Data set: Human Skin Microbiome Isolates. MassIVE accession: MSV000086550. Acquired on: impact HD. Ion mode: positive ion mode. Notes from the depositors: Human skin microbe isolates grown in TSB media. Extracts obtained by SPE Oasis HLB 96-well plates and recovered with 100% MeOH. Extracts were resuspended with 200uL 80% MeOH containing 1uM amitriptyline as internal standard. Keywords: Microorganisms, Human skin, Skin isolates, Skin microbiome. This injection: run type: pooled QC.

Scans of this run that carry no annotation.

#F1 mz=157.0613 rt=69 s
m/z, интенсивность
92.9903, 1.00
130.0393, 0.36
82.9487, 0.31
98.9469, 0.30
111.9999, 0.27
130.9779, 0.27
83.9834, 0.26
112.9646, 0.15
148.9903, 0.13
116.9584, 0.12
72.9047, 0.08
93.9935, 0.07
132.0573, 0.07
74.9766, 0.06
117.0316, 0.06
131.0420, 0.06
100.9629, 0.06
65.9721, 0.06
101.9953, 0.05

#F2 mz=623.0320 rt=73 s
m/z, интенсивность
540.0037, 1.00
623.0322, 0.85
477.9848, 0.41
558.0152, 0.34
393.9639, 0.25
475.9896, 0.24
455.9835, 0.22
413.9711, 0.18
415.9666, 0.14
331.9436, 0.13
351.9510, 0.09
541.0081, 0.09
289.9310, 0.07
457.9787, 0.07
353.9460, 0.05
269.9247, 0.05
373.9578, 0.05
291.9276, 0.05
287.9349, 0.05
333.9377, 0.05
352.9343, 0.05
395.9595, 0.05
329.9485, 0.05
290.9153, 0.04
311.9361, 0.04
559.0178, 0.04
391.9674, 0.04
125.9655, 0.04

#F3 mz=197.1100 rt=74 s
m/z, интенсивность
154.0506, 1.00
124.0866, 0.44
70.0319, 0.43
98.0308, 0.40
197.1102, 0.32
169.1119, 0.31
153.0441, 0.20
100.0463, 0.17
150.9456, 0.14
98.9472, 0.13
141.1154, 0.13
132.9326, 0.13
72.0486, 0.10
126.0526, 0.08
180.0811, 0.08
112.0002, 0.08
137.0448, 0.07
155.0565, 0.06
126.0160, 0.06
195.0927, 0.06
124.9929, 0.06
72.9036, 0.05
134.9707, 0.05
127.0595, 0.05
116.9604, 0.05
146.9962, 0.05
134.9946, 0.04
114.9217, 0.03
125.0917, 0.03
136.9968, 0.03
170.1150, 0.03
142.1005, 0.03
92.9903, 0.03
102.9429, 0.03
90.9177, 0.03
106.9827, 0.03

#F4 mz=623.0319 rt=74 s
m/z, интенсивность
540.0043, 1.00
623.0311, 0.78
477.9859, 0.40
558.0154, 0.34
393.9633, 0.26
475.9906, 0.26
455.9825, 0.21
413.9706, 0.15
331.9439, 0.14
415.9661, 0.14
541.0063, 0.10
351.9514, 0.10
289.9311, 0.08
457.9780, 0.07
269.9239, 0.05
290.9162, 0.05
395.9597, 0.05
353.9472, 0.05
311.9370, 0.05
287.9359, 0.05
373.9565, 0.05
291.9270, 0.04
333.9390, 0.04
274.9190, 0.04
329.9489, 0.04
125.9655, 0.04
349.9563, 0.04
352.9358, 0.04
391.9679, 0.03

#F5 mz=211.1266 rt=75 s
m/z, интенсивность
154.0511, 1.00
138.1033, 0.91
211.1267, 0.89
122.9976, 0.40
70.0318, 0.39
114.0642, 0.36
98.0315, 0.35
183.1290, 0.34
86.0659, 0.25
134.9983, 0.24
155.1299, 0.18
72.0115, 0.13
153.0424, 0.13
166.1013, 0.11
92.9909, 0.10
194.0973, 0.10
116.9849, 0.10
155.0570, 0.09
104.9854, 0.08
111.9988, 0.08
137.0463, 0.08
119.0035, 0.07
148.9913, 0.06
140.1195, 0.06
126.0508, 0.06
82.0332, 0.06
114.9704, 0.05
152.0504, 0.05
110.0312, 0.05
149.0157, 0.05
86.9727, 0.05
124.0858, 0.05
139.1091, 0.05
167.1317, 0.05
127.0602, 0.04
161.0205, 0.04

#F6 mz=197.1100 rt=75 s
m/z, интенсивность
154.0511, 1.00
70.0317, 0.41
124.0857, 0.38
169.1128, 0.35
197.1086, 0.31
98.0306, 0.27
100.0477, 0.18
98.9464, 0.17
124.9931, 0.13
153.0434, 0.13
150.9471, 0.12
137.0471, 0.11
132.9337, 0.11
141.1138, 0.10
72.0478, 0.08
72.9035, 0.07
155.0562, 0.07
116.9580, 0.06
112.0014, 0.06
70.9237, 0.05
126.0541, 0.05
195.0942, 0.04
173.9624, 0.04
165.0105, 0.04
136.9938, 0.04
111.9590, 0.03
180.0787, 0.03
168.9589, 0.03
106.9797, 0.03
153.1144, 0.03
125.0461, 0.03
116.9852, 0.03
110.0688, 0.03
140.9987, 0.03
83.9848, 0.03
122.9875, 0.03

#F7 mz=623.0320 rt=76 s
m/z, интенсивность
540.0042, 1.00
623.0314, 0.89
477.9854, 0.39
558.0148, 0.36
393.9640, 0.24
475.9904, 0.23
455.9825, 0.21
413.9709, 0.15
415.9671, 0.13
331.9442, 0.11
541.0062, 0.11
351.9525, 0.08
289.9313, 0.07
457.9785, 0.06
373.9562, 0.05
329.9479, 0.04
353.9472, 0.04
333.9399, 0.04
291.9261, 0.04
269.9236, 0.04
287.9360, 0.04
290.9154, 0.04

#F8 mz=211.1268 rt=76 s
m/z, интенсивность
154.0520, 1.00
211.1258, 0.76
138.1031, 0.74
70.0319, 0.67
98.0316, 0.42
114.0637, 0.35
183.1299, 0.32
86.0662, 0.28
122.9972, 0.23
155.1322, 0.18
153.0437, 0.14
104.9827, 0.12
135.0004, 0.11
112.0005, 0.09
125.0448, 0.08
155.0570, 0.08
92.9897, 0.08
146.9972, 0.07
127.0600, 0.07
153.0121, 0.07
72.0130, 0.07
132.9831, 0.07
137.0456, 0.06
194.0965, 0.06
116.9861, 0.06
166.1001, 0.05
131.0013, 0.05
84.0495, 0.05
132.9356, 0.05
126.0508, 0.04
164.9634, 0.04
209.1092, 0.04
148.9875, 0.04
161.0176, 0.04
150.9489, 0.04
166.9988, 0.04

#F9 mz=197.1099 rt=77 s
m/z, интенсивность
154.0515, 1.00
124.0857, 0.42
197.1096, 0.34
98.0310, 0.31
70.0315, 0.29
169.1112, 0.23
153.0439, 0.17
141.1145, 0.16
98.9463, 0.12
72.0487, 0.12
180.0808, 0.11
132.9331, 0.10
124.9921, 0.10
150.9451, 0.09
100.0470, 0.09
106.9808, 0.07
142.9302, 0.07
111.9565, 0.06
116.9577, 0.06
155.0569, 0.06
137.0487, 0.05
126.0525, 0.05
114.9187, 0.04
109.0512, 0.04
134.9718, 0.04
155.0099, 0.04
159.0000, 0.04
92.9902, 0.04
125.0887, 0.04
136.9977, 0.03
99.0358, 0.03
134.0353, 0.03
135.0656, 0.03
142.1177, 0.03
169.0766, 0.03

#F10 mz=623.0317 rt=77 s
m/z, интенсивность
540.0038, 1.00
623.0317, 0.84
477.9861, 0.40
558.0151, 0.33
393.9637, 0.25
475.9890, 0.24
455.9827, 0.21
413.9704, 0.16
415.9662, 0.14
331.9442, 0.13
351.9514, 0.09
541.0067, 0.09
289.9312, 0.08
457.9794, 0.06
395.9591, 0.05
290.9144, 0.05
269.9235, 0.05
287.9347, 0.05
373.9561, 0.05
333.9386, 0.05
353.9460, 0.05
329.9492, 0.04
291.9262, 0.04
311.9371, 0.04
125.9664, 0.04

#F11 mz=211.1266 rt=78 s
m/z, интенсивность
154.0506, 1.00
138.1038, 0.81
211.1264, 0.61
70.0318, 0.53
114.0648, 0.42
183.1293, 0.36
98.0315, 0.29
122.9970, 0.23
104.9860, 0.18
153.0441, 0.17
86.0653, 0.17
134.9997, 0.16
155.1328, 0.15
194.0994, 0.13
92.9897, 0.12
127.0609, 0.11
167.1321, 0.11
72.0107, 0.10
86.9713, 0.10
184.1321, 0.07
116.9858, 0.07
120.9820, 0.06
155.0600, 0.06
68.0167, 0.06
125.0466, 0.05
146.9986, 0.05
209.1088, 0.05
167.1010, 0.05
111.9991, 0.05
161.0165, 0.05
82.9489, 0.05
110.0327, 0.05
137.0470, 0.04
96.0525, 0.04
130.9785, 0.04
139.1063, 0.04

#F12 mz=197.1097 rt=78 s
m/z, интенсивность
154.0511, 1.00
70.0313, 0.32
197.1086, 0.28
124.0861, 0.27
98.0310, 0.22
169.1123, 0.20
98.9466, 0.20
141.1136, 0.15
153.0419, 0.15
132.9339, 0.14
72.0484, 0.13
100.0459, 0.11
150.9464, 0.10
124.9920, 0.09
111.9995, 0.09
137.0464, 0.09
155.0544, 0.09
126.0531, 0.04
152.0872, 0.04
138.9954, 0.04
195.0910, 0.04
106.9813, 0.04
111.9552, 0.04
125.0894, 0.03
121.0023, 0.03
142.9278, 0.03
114.9200, 0.03
130.9776, 0.03
155.0074, 0.03
134.9747, 0.03
92.9896, 0.03
158.9514, 0.03
116.9590, 0.03
148.9869, 0.03
128.9868, 0.02
109.0667, 0.02
